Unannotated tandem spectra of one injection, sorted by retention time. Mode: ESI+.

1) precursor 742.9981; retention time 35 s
315.0746	80
682.6834	80
682.8348	80
683.0378	80
742.9963	999

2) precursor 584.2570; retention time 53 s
284.1004	41
299.1355	82
299.1429	249
300.1285	82
300.1456	126
584.2551	624
584.2653	999

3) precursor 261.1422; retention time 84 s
59.0591	164
113.0591	164
173.1379	164
182.1117	164
189.9585	164
199.0178	164
200.0656	164
200.9599	164
200.9720	508
201.0641	327
261.1416	999

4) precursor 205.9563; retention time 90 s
146.9145	548
146.9196	500
146.9230	500
149.0181	255
149.0216	450
149.0267	548
150.0236	999
150.0288	696
205.9534	255

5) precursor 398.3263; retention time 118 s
59.0625	30
149.0219	60
232.9863	30
233.1071	30
237.2151	30
337.9810	30
339.2628	60
398.3221	999
398.3278	625

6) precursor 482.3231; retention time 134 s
283.1727	190
465.3728	312
465.3789	312
465.3881	435
482.3186	999

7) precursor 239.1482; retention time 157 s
89.0603	92
133.0799	60
133.0865	152
151.0966	60
155.0876	60
197.1262	60
221.0841	30
221.1324	30
222.1231	30
222.1420	30
222.1568	30
239.1442	999
239.1508	778

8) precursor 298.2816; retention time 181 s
59.0624	54
135.1123	109
248.2356	109
248.2512	223
256.9684	223
266.2507	109
266.2553	386
282.0445	109
282.0825	54
298.2837	999

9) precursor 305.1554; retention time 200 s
59.0592	41
112.1206	82
200.1715	82
222.9413	82
305.1555	999

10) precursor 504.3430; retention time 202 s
89.0659	61
403.2037	123
424.3578	61
435.2217	61
443.1630	61
444.1749	61
504.3382	999
504.3446	564

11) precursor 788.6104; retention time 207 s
459.1790	29
506.8606	29
788.6097	999
788.6176	670

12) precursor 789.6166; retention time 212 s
179.1340	70
404.3559	70
591.6240	70
665.7641	70
683.8766	70
684.0873	70
701.7643	70
703.8807	70
707.1719	70
727.1379	70
727.9840	70
789.6165	999
789.6245	859

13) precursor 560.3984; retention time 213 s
59.0601	109
377.8625	54
394.8747	54
416.0396	54
420.1767	54
439.9562	54
468.3800	54
482.1729	54
560.3965	999

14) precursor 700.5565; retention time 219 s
133.0802	34
683.5044	69
700.5531	999

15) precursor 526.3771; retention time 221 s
184.0728	74
509.3889	74
509.3985	152
526.3716	418
526.3782	999

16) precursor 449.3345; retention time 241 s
59.0624	445
345.8733	54
348.2712	54
349.7255	54
359.8756	54
449.3322	999
449.3382	777

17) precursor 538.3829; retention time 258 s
184.0711	392
281.0512	392
282.0422	392
283.0515	392
283.2631	392
505.0905	392
521.1308	607
538.3754	999
538.3852	999

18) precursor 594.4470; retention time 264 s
559.4697	114
577.4715	114
577.4919	177
585.9190	114
594.4451	765
594.4520	999

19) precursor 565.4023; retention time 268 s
59.0613	41
565.4016	999
565.4083	501

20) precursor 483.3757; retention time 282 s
466.3638	113
466.8582	55
474.8508	141
474.8600	254
474.8693	340
483.3709	629
483.3771	999

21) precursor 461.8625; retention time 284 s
341.0056	138
429.0741	182
429.0888	182
445.1042	226
445.1131	497
445.1191	999
445.1280	546
445.1429	271
453.3543	182
461.8563	271
461.8623	315

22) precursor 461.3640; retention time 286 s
318.1901	168
445.1280	168
452.8400	168
452.8460	331
452.8610	386
453.3482	109
459.2758	109
461.3614	999

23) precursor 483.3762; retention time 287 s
177.1147	116
221.1349	75
466.3674	75
474.8514	154
474.8668	500
474.8791	267
475.3503	75
475.3626	154
483.3746	999
483.3808	804

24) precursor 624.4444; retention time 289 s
165.0905	93
431.3690	93
431.3748	191
431.3866	238
431.3954	191
431.4101	145
607.4136	191
624.4373	574
624.4443	999

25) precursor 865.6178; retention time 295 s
473.3683	51
793.3536	51
803.7825	51
804.2472	51
805.2853	51
805.3775	51
805.8748	51
811.9869	51
865.6059	999
865.6266	476

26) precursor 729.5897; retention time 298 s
149.0148	65
162.1177	65
623.8580	65
625.3093	65
626.3343	65
641.7495	65
641.9642	65
667.2020	65
667.3151	65
669.7444	65
729.5868	999
729.5944	601

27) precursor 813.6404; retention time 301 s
233.1195	51
439.1236	51
723.0864	51
733.7980	51
738.3864	51
813.6422	999
813.6503	734

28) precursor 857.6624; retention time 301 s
669.8537	42
689.8757	42
691.8699	42
692.8365	42
733.7673	42
737.9066	42
744.0641	42
751.8696	42
751.9509	42
753.8351	42
764.5602	42
769.7690	42
857.6552	999
857.6675	651

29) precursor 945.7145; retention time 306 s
555.8768	38
755.8462	38
795.8230	38
819.7678	38
822.7682	38
826.4278	38
850.3885	38
862.8397	38
873.9564	38
883.7367	38
883.9005	38
945.7063	593
945.7150	832
945.7237	999

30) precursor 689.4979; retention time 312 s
238.1493	69
291.7679	69
689.5020	999

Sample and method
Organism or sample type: Homo sapiens
Preparation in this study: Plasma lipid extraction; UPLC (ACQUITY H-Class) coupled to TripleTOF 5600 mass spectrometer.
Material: plasma
Title: Comparable plasma lipid changes in patients with high-grade cervical intraepithelial neoplasia and patients with cervical cancer
Tags: Cervical cancer, Lipid metabolism
Repository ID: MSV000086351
